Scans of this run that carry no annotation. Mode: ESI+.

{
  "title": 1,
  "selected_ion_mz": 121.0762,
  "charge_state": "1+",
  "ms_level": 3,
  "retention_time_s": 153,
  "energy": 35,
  "masses": [53.0387,56.8384,100.5133,121.0758],
  "heights": [35.8,25.9,25.9,100.0]
}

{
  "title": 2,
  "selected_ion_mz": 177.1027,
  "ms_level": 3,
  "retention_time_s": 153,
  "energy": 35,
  "masses": [106.5797,148.1801],
  "heights": [65.9,100.0]
}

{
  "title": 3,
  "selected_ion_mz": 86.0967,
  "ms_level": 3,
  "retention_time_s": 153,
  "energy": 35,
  "masses": [56.9509,84.0697],
  "heights": [100.0,81.8]
}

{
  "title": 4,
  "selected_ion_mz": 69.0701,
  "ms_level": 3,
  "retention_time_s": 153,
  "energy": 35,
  "masses": [50.0543,50.8599,52.5903,57.4206,62.2757,63.0433,63.5179,64.0126,64.8016,65.9104],
  "heights": [86.1,84.5,86.4,100.0,99.2,99.0,93.6,96.5,87.9,85.4]
}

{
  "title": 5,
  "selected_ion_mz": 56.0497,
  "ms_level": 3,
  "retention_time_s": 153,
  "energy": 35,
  "masses": [50.1333,50.3225,50.6377,51.3274,53.6211,53.9896],
  "heights": [90.0,93.2,100.0,82.8,81.8,96.5]
}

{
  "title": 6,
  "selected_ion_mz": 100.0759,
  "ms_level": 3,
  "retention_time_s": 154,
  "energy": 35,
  "masses": [55.0545,56.0497,57.0707,72.0810,82.0655,89.5788,100.0758],
  "heights": [9.0,52.1,3.4,3.9,8.9,3.2,100.0]
}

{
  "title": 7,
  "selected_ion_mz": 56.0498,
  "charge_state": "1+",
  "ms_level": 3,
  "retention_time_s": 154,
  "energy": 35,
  "masses": [51.7316,53.3061,56.0499],
  "heights": [10.7,9.2,100.0]
}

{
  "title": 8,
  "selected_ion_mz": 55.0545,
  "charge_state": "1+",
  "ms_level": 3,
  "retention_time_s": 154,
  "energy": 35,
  "masses": [50.3017,50.3740,50.3792,51.5933,52.9877,53.2743],
  "heights": [86.6,92.8,91.0,100.0,79.3,82.2]
}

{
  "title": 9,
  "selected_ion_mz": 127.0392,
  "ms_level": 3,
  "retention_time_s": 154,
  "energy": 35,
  "masses": [53.0390,55.0182,81.0331,87.7468,106.4563,109.0284,110.0250,114.6012,127.0390],
  "heights": [10.2,4.4,2.9,2.1,2.4,9.2,2.2,2.2,100.0]
}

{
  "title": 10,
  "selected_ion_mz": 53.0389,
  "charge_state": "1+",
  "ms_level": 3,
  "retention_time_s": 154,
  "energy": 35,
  "masses": [51.0233,53.0391],
  "heights": [84.9,100.0]
}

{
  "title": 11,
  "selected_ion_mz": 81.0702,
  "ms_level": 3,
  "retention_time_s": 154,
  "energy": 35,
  "masses": [53.0389,57.2150,57.9752,63.6797,64.3275,69.9312,72.9916,79.0546,81.0698],
  "heights": [100.0,7.8,8.8,10.1,8.9,8.4,9.3,35.6,42.3]
}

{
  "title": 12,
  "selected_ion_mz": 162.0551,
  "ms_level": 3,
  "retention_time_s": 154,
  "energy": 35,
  "masses": [50.0128,116.0500,144.0445,148.1849,162.0550],
  "heights": [4.9,6.7,42.5,6.9,100.0]
}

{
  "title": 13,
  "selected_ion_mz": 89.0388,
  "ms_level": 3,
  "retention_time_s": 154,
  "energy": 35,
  "masses": [54.7719,63.0232,82.7919,89.0388],
  "heights": [4.7,78.8,3.3,100.0]
}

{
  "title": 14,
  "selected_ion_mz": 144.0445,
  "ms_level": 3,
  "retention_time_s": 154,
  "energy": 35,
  "masses": [50.4836,63.0234,65.0387,89.0388,90.0339,116.0497,144.0444],
  "heights": [1.3,4.2,2.8,100.0,1.8,47.0,23.6]
}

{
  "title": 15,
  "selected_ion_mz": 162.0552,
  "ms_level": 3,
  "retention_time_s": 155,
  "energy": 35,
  "masses": [89.0388,91.0545,106.0652,116.0497,134.0608,144.0444,144.0649,148.1823,162.0549],
  "heights": [3.1,0.8,1.8,14.6,2.2,59.9,1.1,1.3,100.0]
}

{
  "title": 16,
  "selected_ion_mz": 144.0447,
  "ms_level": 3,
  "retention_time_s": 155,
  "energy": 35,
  "masses": [50.2801,63.0233,65.0384,89.0388,90.0340,116.0496,137.2252,144.0445],
  "heights": [1.3,4.9,1.5,100.0,2.0,49.1,1.3,27.5]
}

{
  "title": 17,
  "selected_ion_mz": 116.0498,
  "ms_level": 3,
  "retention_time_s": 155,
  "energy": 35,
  "masses": [63.0232,70.3807,89.0387,116.0497],
  "heights": [7.3,4.3,100.0,49.8]
}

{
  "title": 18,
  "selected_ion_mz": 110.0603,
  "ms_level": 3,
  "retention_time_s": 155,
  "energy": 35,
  "masses": [61.1468,64.4361,82.0655,92.0504,110.0603],
  "heights": [4.0,3.4,9.7,4.1,100.0]
}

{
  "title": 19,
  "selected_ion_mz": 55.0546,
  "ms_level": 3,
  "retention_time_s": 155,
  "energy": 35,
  "masses": [50.3183,50.3348,51.8714],
  "heights": [83.0,96.2,100.0]
}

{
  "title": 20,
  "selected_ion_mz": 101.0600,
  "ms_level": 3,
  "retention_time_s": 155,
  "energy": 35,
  "masses": [55.0544,80.6459],
  "heights": [100.0,53.5]
}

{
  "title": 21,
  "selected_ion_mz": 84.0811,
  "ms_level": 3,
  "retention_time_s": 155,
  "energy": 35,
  "masses": [53.5654,55.0546,56.0497,82.0652,84.0810],
  "heights": [1.6,3.5,32.7,8.2,100.0]
}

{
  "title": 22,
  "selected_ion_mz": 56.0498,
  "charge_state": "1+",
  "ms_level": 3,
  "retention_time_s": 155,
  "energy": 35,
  "masses": [50.0511,50.8999,51.4632,51.5783,53.2096],
  "heights": [100.0,77.0,84.7,71.0,78.3]
}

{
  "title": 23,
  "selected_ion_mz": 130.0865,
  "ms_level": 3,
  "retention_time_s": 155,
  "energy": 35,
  "masses": [50.3127,54.7121,84.0809,92.7700,108.1756],
  "heights": [62.5,56.9,100.0,59.4,56.8]
}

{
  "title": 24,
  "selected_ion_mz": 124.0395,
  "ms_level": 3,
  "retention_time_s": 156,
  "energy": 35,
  "masses": [78.0341,80.0497,85.4776,96.0448,124.0396],
  "heights": [30.8,50.2,3.9,12.7,100.0]
}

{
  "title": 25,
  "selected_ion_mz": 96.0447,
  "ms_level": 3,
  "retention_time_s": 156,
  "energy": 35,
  "masses": [68.0498,69.1344,76.2242,78.0342,96.0446],
  "heights": [11.1,3.5,3.3,14.5,100.0]
}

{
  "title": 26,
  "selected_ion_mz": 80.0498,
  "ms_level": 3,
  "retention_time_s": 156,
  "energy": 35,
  "masses": [53.0389,80.0497],
  "heights": [18.3,100.0]
}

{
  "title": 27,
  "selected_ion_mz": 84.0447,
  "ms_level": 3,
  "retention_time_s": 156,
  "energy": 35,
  "masses": [56.0497,81.3867,84.0446],
  "heights": [100.0,8.2,42.8]
}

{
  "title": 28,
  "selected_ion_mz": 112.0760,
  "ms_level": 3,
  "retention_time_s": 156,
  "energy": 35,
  "masses": [56.0496,67.7043,84.0445,84.0816,112.0762],
  "heights": [72.3,12.3,100.0,22.7,31.3]
}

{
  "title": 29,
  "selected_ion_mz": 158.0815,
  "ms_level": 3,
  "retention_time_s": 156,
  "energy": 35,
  "masses": [72.2212,89.7644,108.1947,148.1776],
  "heights": [60.0,65.2,56.2,100.0]
}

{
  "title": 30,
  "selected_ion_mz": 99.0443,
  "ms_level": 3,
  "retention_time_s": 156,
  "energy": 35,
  "masses": [51.9299,53.0390,57.6314,57.7103,63.2916,65.8461,73.2800,85.2012,87.9869,97.1200],
  "heights": [90.2,100.0,74.0,70.0,69.9,72.4,74.1,73.4,70.3,75.8]
}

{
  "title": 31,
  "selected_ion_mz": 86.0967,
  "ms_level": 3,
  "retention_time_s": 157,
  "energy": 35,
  "masses": [50.6717,50.9286,51.2201,65.8926,66.9853,70.0357,70.7850,70.9405,74.8045,86.0966],
  "heights": [16.4,17.4,18.4,17.5,18.8,17.5,17.2,17.0,16.8,100.0]
}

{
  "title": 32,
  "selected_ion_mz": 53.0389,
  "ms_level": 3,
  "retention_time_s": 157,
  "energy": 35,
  "masses": [50.2264],
  "heights": [100.0]
}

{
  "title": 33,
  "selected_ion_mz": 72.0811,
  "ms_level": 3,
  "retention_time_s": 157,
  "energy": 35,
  "masses": [55.0547,56.0497,57.0574,65.1147,70.0655,72.0810],
  "heights": [8.5,13.2,17.0,2.0,21.8,100.0]
}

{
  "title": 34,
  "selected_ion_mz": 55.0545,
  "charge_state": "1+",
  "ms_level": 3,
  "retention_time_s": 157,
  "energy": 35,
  "masses": [53.7274,55.0544],
  "heights": [95.8,100.0]
}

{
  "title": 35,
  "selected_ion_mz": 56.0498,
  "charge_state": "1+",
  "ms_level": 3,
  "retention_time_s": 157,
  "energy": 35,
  "masses": [56.0499,56.1053],
  "heights": [100.0,27.2]
}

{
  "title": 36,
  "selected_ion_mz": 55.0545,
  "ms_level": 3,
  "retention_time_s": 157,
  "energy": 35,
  "masses": [50.2885,53.1835],
  "heights": [99.8,100.0]
}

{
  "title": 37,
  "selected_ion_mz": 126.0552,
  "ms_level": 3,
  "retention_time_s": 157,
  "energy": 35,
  "masses": [53.0388,55.0546,70.0655,80.0497,81.0341,92.5996,98.0607,100.7440,126.0551],
  "heights": [4.4,13.9,10.5,5.6,3.1,2.6,4.8,2.7,100.0]
}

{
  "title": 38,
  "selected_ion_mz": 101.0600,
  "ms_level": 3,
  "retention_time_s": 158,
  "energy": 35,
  "masses": [55.0543,55.5072,59.0499],
  "heights": [100.0,14.2,26.2]
}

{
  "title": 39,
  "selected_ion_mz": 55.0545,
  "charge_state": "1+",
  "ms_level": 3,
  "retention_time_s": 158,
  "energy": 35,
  "masses": [50.2253,50.5835],
  "heights": [100.0,82.6]
}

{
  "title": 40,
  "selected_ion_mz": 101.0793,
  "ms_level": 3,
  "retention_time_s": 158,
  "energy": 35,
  "masses": [55.8601,71.9166,72.9371,86.1855,90.5076,93.3252,93.4089,93.8147,98.9268,101.0792],
  "heights": [29.0,25.6,27.1,25.6,25.6,27.4,27.7,30.1,25.6,100.0]
}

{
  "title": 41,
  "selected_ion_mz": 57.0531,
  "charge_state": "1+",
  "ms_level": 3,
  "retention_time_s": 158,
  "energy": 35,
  "masses": [50.2992,50.4822,51.9365,55.1570,55.5493],
  "heights": [99.2,100.0,87.1,93.9,98.6]
}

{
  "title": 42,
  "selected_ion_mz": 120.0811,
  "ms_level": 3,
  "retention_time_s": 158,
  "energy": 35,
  "masses": [77.0388,91.0544,93.0699,94.0652,95.0491,103.0544,118.0658,120.0809],
  "heights": [14.2,14.9,14.0,1.0,5.9,100.0,2.5,56.5]
}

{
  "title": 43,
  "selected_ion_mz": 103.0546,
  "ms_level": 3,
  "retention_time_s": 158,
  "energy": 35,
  "masses": [51.0231,55.0612,77.0388,87.4182,95.0493,103.0544],
  "heights": [8.0,1.7,100.0,1.7,38.2,73.9]
}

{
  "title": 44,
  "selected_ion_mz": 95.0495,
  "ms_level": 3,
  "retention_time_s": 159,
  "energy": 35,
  "masses": [58.9317,77.0391],
  "heights": [48.5,100.0]
}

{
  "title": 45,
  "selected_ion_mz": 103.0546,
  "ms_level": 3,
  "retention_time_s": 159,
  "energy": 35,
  "masses": [51.0234,61.7314,72.0289,77.0388,95.0493,103.0543],
  "heights": [5.7,1.6,1.3,100.0,29.5,70.8]
}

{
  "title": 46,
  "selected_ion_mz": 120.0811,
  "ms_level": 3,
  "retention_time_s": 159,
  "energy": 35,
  "masses": [77.0393,91.0540,103.0543,114.5962,118.0657,120.0809],
  "heights": [20.6,13.5,100.0,10.8,19.9,69.1]
}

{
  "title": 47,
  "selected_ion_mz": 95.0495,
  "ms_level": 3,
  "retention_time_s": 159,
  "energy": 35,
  "masses": [51.0235,77.0388,95.0493],
  "heights": [16.1,100.0,76.2]
}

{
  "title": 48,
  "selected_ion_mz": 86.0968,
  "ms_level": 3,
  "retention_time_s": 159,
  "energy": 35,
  "masses": [56.0500,57.0577,79.4970],
  "heights": [56.2,100.0,45.7]
}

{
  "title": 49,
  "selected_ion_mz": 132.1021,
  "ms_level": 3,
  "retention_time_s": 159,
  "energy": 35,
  "masses": [51.5187,52.8531,58.8157,59.5075,70.2082,78.4202,90.1131,95.9268,101.1524,126.0957],
  "heights": [84.4,89.0,86.2,94.7,86.0,89.7,92.8,84.4,100.0,97.3]
}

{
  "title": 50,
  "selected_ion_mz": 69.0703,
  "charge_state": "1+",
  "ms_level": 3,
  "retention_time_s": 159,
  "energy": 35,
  "masses": [56.3167],
  "heights": [100.0]
}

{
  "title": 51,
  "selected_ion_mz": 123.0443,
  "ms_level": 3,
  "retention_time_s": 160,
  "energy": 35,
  "masses": [51.0234,67.0548,77.0388,95.0495,105.0337,112.0397,114.0080,123.0447],
  "heights": [29.6,21.8,85.6,51.4,38.1,13.9,9.4,100.0]
}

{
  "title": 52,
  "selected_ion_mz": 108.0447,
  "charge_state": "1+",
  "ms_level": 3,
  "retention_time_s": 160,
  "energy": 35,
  "masses": [53.0388,55.0182,59.5578,68.0133,80.0499,85.5147,108.0444],
  "heights": [100.0,39.0,8.3,15.5,30.4,7.3,36.8]
}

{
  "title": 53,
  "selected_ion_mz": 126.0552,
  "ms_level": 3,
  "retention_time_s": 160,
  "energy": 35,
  "masses": [62.4619,107.9875,108.0450,110.1022],
  "heights": [46.0,39.7,100.0,38.3]
}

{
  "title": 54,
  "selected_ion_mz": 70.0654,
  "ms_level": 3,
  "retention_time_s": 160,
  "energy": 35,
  "masses": [53.1884,54.2243,54.9998,55.1677,57.1618,59.9672,63.2788,64.5468,64.7816,70.0654],
  "heights": [4.0,3.8,4.3,3.8,4.0,3.9,4.1,4.3,4.3,100.0]
}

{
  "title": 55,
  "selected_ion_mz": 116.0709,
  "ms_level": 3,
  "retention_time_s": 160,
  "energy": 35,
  "masses": [56.2655,59.6732,66.1614,66.9178,68.2513,72.2469,82.3510,85.4559,86.9760,88.3542],
  "heights": [96.5,93.6,96.0,100.0,95.8,96.0,96.4,93.5,98.9,93.5]
}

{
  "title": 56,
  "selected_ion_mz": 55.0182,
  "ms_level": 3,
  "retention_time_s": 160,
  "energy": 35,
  "masses": [50.2106,50.6697,50.7482,50.8956,50.9895,51.3507,51.6922,52.7507,53.3431],
  "heights": [83.2,75.7,86.4,74.1,76.6,82.3,77.1,85.8,100.0]
}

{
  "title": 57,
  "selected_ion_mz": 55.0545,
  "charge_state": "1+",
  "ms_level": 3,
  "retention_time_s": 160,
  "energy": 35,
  "masses": [50.6644,51.2069,51.5984,52.3765,52.4526],
  "heights": [100.0,87.9,85.4,78.1,98.2]
}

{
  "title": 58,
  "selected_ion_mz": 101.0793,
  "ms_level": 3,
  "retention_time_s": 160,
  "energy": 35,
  "masses": [58.3114,97.3399,101.0796],
  "heights": [37.6,34.8,100.0]
}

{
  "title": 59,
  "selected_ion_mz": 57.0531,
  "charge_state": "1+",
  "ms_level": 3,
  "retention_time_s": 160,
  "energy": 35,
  "masses": [50.4543,53.6487],
  "heights": [100.0,94.1]
}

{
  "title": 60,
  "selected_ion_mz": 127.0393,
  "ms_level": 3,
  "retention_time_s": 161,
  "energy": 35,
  "masses": [53.0388,55.0181,67.0669,69.8997,109.0284,127.0390],
  "heights": [11.1,3.8,2.6,2.1,6.8,100.0]
}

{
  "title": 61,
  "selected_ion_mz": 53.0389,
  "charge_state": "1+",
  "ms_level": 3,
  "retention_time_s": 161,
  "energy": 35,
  "masses": [51.0234,53.0392],
  "heights": [100.0,82.1]
}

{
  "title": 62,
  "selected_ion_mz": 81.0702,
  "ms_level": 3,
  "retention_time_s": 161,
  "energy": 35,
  "masses": [53.0388,77.0391,79.0542,81.0706],
  "heights": [100.0,8.8,39.4,25.9]
}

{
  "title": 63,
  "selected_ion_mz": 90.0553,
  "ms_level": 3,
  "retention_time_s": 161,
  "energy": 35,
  "masses": [51.2586,54.2693,59.5696,60.2753,62.6408,63.1420,70.1942,72.1994,78.0345,84.0094],
  "heights": [68.1,70.8,77.6,67.5,76.6,72.7,100.0,73.2,74.5,83.3]
}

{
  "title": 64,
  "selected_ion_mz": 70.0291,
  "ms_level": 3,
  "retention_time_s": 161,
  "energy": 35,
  "masses": [51.0233,53.8643,54.2201,58.5780,62.9248,65.1725,66.2345,66.9247,67.4273,67.4942],
  "heights": [94.1,99.7,81.4,77.5,95.6,82.6,82.7,100.0,84.7,99.4]
}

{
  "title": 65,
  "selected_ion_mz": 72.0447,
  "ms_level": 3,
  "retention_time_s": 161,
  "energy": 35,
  "masses": [52.0513,53.5551,55.0183,58.8319,59.8224,60.1381,63.5583,66.5311,69.0280,69.6391],
  "heights": [98.5,89.6,100.0,93.3,89.9,97.9,92.2,96.7,98.4,87.4]
}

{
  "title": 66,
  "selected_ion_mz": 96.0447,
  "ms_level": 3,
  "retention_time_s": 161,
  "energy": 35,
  "masses": [65.2085,65.2264,68.0501,96.0445],
  "heights": [4.0,4.0,13.2,100.0]
}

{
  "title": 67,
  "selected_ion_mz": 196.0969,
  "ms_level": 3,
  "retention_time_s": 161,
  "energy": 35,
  "masses": [148.1709,178.2765],
  "heights": [73.2,100.0]
}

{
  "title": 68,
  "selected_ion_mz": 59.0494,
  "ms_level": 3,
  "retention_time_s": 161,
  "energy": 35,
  "masses": [52.8479,54.4630,54.7721,55.2328,55.2894,55.8388],
  "heights": [92.9,97.5,80.9,87.2,100.0,77.4]
}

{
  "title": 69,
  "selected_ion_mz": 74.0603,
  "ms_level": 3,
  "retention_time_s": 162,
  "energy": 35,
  "masses": [56.0497,57.0337,74.0604],
  "heights": [100.0,68.8,28.5]
}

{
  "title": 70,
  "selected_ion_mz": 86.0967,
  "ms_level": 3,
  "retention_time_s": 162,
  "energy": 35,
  "masses": [55.7831,56.0503,57.0584,69.0704,70.7096,86.0981],
  "heights": [32.8,62.8,100.0,36.6,29.5,36.8]
}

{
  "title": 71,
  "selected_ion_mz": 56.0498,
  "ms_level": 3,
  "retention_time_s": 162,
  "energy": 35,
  "masses": [50.1557,52.3873,52.6035,53.0019,53.4200,56.0497],
  "heights": [68.6,66.9,72.4,66.1,60.4,100.0]
}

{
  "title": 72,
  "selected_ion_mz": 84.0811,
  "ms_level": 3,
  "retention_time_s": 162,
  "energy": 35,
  "masses": [52.7179,53.7746,55.0545,56.0497,57.0648,58.9466,67.0542,82.0648,84.0809],
  "heights": [1.7,1.6,6.1,36.6,1.6,2.1,2.3,8.9,100.0]
}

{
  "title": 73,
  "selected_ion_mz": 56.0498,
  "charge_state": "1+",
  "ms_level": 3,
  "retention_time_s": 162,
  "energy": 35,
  "masses": [50.7799,51.1164,52.7532,56.0491],
  "heights": [65.9,73.5,71.2,100.0]
}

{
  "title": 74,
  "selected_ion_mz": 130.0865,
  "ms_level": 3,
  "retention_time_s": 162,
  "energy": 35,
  "masses": [84.0810,99.6160],
  "heights": [100.0,98.1]
}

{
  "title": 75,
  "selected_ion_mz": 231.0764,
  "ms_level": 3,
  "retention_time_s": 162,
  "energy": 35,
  "masses": [130.0654,132.0818,148.1800,157.0767,158.0611,162.0548,178.0502,178.2714,185.0710,231.0767],
  "heights": [91.0,18.5,37.8,25.4,100.0,24.7,19.0,46.5,55.7,39.7]
}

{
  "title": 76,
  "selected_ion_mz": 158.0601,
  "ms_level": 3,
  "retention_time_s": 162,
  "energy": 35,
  "masses": [51.2681,57.4883,72.4623,103.0539,130.0654],
  "heights": [34.0,35.3,44.3,61.1,100.0]
}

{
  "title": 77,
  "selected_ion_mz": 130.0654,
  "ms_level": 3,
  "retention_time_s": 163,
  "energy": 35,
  "masses": [59.1412,79.3480,103.0546,130.0654],
  "heights": [39.8,37.6,56.6,100.0]
}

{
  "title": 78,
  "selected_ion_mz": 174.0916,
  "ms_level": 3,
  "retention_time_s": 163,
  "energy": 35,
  "masses": [81.0336,93.0575,107.0734,131.0733,132.0805,144.0806,145.0878,146.0972,148.1848,174.0913],
  "heights": [7.2,3.0,3.5,5.1,1.5,23.3,2.0,3.7,1.7,100.0]
}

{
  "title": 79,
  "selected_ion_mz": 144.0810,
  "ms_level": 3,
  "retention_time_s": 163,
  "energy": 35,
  "masses": [84.0831,103.0542,115.0557,144.0808],
  "heights": [1.6,9.6,2.2,100.0]
}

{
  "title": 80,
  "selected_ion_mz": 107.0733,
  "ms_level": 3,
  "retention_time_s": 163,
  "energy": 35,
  "masses": [65.0388,76.5529,77.0393,89.0384,92.0497,103.0549,107.0733],
  "heights": [15.0,9.4,8.8,10.6,100.0,12.9,84.6]
}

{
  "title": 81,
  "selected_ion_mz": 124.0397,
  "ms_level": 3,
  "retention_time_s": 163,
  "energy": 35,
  "masses": [68.9744,78.0340,80.0498,81.2579,96.0450,109.2441,124.0394],
  "heights": [4.6,24.9,49.8,3.9,13.2,3.9,100.0]
}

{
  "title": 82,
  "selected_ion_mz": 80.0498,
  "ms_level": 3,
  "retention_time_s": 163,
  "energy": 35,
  "masses": [52.4660,53.0388,80.0497],
  "heights": [2.2,18.6,100.0]
}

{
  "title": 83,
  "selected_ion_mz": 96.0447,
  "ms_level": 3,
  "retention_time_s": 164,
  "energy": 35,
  "masses": [68.0498,78.0340,96.0446],
  "heights": [8.3,19.1,100.0]
}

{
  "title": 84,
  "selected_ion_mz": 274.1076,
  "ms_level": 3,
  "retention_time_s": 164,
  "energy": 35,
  "masses": [71.7087,80.8626,81.5227,85.7295,132.6278,148.1838,178.2899,274.1080],
  "heights": [30.7,28.2,27.0,27.9,27.3,69.0,100.0,80.4]
}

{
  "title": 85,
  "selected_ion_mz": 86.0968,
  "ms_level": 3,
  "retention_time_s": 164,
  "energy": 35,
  "masses": [56.5113],
  "heights": [100.0]
}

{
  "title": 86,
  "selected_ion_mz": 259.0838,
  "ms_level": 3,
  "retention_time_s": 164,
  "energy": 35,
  "masses": [70.3704,148.1709,216.0679,229.6423],
  "heights": [52.9,100.0,68.4,53.9]
}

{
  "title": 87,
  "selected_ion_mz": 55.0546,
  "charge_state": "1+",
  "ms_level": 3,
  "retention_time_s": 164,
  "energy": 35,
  "masses": [50.0043,50.3477],
  "heights": [99.5,100.0]
}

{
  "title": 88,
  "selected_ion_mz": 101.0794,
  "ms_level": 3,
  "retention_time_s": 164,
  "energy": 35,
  "masses": [101.0795],
  "heights": [100.0]
}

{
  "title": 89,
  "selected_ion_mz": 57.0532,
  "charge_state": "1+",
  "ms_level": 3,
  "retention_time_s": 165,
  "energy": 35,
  "masses": [50.5135,50.5906,51.5190,51.9827,52.0455,55.1562,57.0534],
  "heights": [70.0,66.0,66.1,89.8,63.6,64.8,100.0]
}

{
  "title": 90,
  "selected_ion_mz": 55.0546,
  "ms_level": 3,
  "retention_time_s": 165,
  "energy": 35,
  "masses": [50.1349,51.8290,52.1795],
  "heights": [89.9,100.0,83.8]
}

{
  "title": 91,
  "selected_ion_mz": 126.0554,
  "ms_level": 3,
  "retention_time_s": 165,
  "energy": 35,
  "masses": [53.0388,55.0181,55.0548,80.0502,81.0342,96.0454,99.9110,109.0290,126.0551],
  "heights": [11.1,2.1,2.5,6.0,2.7,2.4,1.7,3.1,100.0]
}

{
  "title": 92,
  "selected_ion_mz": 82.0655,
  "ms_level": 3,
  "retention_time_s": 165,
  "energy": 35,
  "masses": [50.1160,52.2086,53.0388,55.0547],
  "heights": [8.6,8.4,24.9,100.0]
}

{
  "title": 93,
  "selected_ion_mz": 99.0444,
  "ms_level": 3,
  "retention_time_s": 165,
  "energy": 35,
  "masses": [53.0387,66.4961,67.7142,73.6157,74.3514,75.7458,76.5835,80.9373,91.1084,94.2526],
  "heights": [81.1,80.3,84.2,81.8,80.2,85.4,81.8,83.1,100.0,89.2]
}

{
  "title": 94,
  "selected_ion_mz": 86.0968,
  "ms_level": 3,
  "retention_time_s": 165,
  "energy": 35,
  "masses": [50.9659,51.3233,54.5740,59.9582,64.6548,71.5182,74.0591,76.8242,79.5799,86.0967],
  "heights": [18.0,18.6,19.7,19.4,20.5,19.5,18.2,17.8,17.7,100.0]
}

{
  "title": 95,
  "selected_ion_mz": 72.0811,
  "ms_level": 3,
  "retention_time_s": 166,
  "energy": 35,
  "masses": [50.5073,55.0547,56.0499,56.5123,57.0577,70.0654,72.0810],
  "heights": [2.0,9.2,11.4,2.3,16.4,20.7,100.0]
}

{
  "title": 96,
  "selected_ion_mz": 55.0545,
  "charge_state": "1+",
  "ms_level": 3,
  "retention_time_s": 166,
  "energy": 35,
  "masses": [50.0709,52.5727,52.6217,52.6267,53.3716],
  "heights": [92.5,84.4,83.8,100.0,84.7]
}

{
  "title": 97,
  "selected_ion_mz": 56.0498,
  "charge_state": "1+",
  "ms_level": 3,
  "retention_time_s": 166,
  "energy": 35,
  "masses": [52.5769,56.0499],
  "heights": [28.4,100.0]
}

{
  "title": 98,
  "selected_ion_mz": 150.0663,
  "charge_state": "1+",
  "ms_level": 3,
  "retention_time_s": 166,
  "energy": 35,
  "masses": [79.0426,80.0493,108.0446,109.0524,122.0713,123.0560,133.0403,148.1821,150.0664],
  "heights": [1.7,7.8,17.3,3.7,5.9,2.8,2.8,2.4,100.0]
}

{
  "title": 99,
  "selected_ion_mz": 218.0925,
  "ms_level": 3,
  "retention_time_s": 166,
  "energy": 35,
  "masses": [69.0337,148.1829,150.0665,162.0661,175.0850,176.0471,178.2894,190.0984,200.0826,218.0925],
  "heights": [10.6,6.1,20.6,4.7,3.9,3.8,7.8,8.1,10.5,100.0]
}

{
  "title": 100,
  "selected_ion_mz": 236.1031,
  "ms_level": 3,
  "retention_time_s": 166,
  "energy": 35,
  "masses": [62.5675,88.8276,148.1667,148.1889,178.2798],
  "heights": [27.3,29.3,46.1,35.3,100.0]
}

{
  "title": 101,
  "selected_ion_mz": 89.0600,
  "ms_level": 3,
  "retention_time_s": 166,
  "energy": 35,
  "masses": [70.4467],
  "heights": [100.0]
}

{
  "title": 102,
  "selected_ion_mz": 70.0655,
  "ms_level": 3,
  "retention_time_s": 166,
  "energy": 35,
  "masses": [51.0229,62.6806],
  "heights": [100.0,87.4]
}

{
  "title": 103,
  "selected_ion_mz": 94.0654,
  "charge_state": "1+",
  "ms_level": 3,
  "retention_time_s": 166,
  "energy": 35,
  "masses": [50.6766,51.0169,51.9005,55.2950,55.4998,56.1192,58.2815,61.2789,82.8999,94.0651],
  "heights": [74.5,75.1,75.0,74.3,79.2,81.3,76.5,74.6,83.0,100.0]
}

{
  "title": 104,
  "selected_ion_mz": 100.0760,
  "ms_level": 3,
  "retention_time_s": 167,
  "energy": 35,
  "masses": [55.0545,56.0497,82.0653,90.2744,90.3199,100.0758],
  "heights": [8.4,44.1,9.9,3.3,3.4,100.0]
}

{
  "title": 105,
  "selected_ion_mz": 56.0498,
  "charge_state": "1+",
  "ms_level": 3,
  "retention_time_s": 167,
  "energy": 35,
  "masses": [50.5836,50.7768,51.3289,51.5371,52.2960,52.5569,56.0497],
  "heights": [9.1,9.0,8.3,8.6,10.3,8.8,100.0]
}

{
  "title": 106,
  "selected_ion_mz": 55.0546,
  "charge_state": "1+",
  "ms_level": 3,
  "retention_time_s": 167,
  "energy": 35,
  "masses": [50.4264,51.2492,53.0498],
  "heights": [100.0,91.1,94.7]
}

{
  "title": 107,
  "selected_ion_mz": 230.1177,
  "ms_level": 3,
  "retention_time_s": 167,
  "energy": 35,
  "masses": [145.5043,148.1795,178.2616,178.2926,215.0935,230.1169],
  "heights": [4.1,9.6,4.6,8.2,52.5,100.0]
}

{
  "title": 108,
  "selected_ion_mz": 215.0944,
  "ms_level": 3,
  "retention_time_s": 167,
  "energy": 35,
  "masses": [118.0645,130.0646,144.0807,148.1752,154.0655,172.0760,178.2870,182.0603,200.0704,215.0941],
  "heights": [2.9,3.0,5.6,5.3,11.7,28.7,6.0,9.0,100.0,78.6]
}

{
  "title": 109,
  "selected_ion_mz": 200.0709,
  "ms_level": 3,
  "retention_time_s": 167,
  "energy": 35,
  "masses": [117.0573,118.0661,130.0658,144.0808,154.0656,172.0758,178.2649,178.2995,182.0620,200.0711],
  "heights": [38.8,18.8,17.3,52.4,72.5,100.0,17.4,17.5,21.2,52.1]
}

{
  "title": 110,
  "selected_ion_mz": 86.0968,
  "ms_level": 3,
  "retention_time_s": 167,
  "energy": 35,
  "masses": [54.7398,55.4908,57.6750,60.8777,64.3207,67.6647,70.4164,71.8420,75.9213,86.0962],
  "heights": [76.7,79.1,69.2,70.6,69.9,81.0,69.0,76.1,69.7,100.0]
}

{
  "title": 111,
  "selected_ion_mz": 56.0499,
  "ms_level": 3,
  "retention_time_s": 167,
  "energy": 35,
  "masses": [50.2679,51.6337,52.0039],
  "heights": [84.6,81.1,100.0]
}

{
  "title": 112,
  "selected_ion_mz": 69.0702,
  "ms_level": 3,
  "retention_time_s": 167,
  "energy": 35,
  "masses": [50.0391,52.4034,53.1712,56.2623,57.5315,57.9419,60.7231,62.7368,63.7130,63.7335],
  "heights": [98.4,91.6,94.6,96.7,100.0,90.2,88.4,94.9,93.1,99.2]
}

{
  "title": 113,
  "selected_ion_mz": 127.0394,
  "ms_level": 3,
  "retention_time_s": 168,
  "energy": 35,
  "masses": [53.0390,55.0178,109.0288,127.0390],
  "heights": [10.5,2.9,8.5,100.0]
}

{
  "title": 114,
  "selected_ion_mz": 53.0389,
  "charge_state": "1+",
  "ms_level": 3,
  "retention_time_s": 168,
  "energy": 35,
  "masses": [51.0233,53.0389],
  "heights": [100.0,64.8]
}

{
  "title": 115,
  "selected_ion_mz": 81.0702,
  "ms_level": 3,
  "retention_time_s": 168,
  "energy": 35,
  "masses": [53.0389,79.0545,81.0702],
  "heights": [100.0,62.8,43.8]
}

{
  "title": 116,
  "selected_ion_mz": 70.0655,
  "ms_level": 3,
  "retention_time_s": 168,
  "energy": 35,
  "masses": [57.5894,70.0654],
  "heights": [4.9,100.0]
}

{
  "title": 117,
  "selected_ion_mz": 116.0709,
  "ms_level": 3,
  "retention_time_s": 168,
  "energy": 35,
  "masses": [51.2604,54.0721,61.1705,63.5297,65.6226,65.7042,69.3848,79.8853,90.7803,94.8045],
  "heights": [73.1,93.9,68.7,79.1,100.0,81.6,70.5,74.0,72.4,75.0]
}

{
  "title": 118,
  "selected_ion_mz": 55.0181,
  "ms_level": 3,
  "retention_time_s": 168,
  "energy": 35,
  "masses": [50.0474,50.2458,50.7078,51.1610,52.8075],
  "heights": [84.1,100.0,86.4,72.4,76.9]
}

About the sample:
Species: Homo sapiens
Instrument: Thermo Fusion Tribrid Orbitrap
Material: feces
Extract: 80% methanol with 0.1% formic acid
Run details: treatment: defined diet; chromatography: Reversed phase; BEH C18 column (2.1 × 100 mm, 1.7 µm particle size; )
Title: Global profiling for human feces
Accession: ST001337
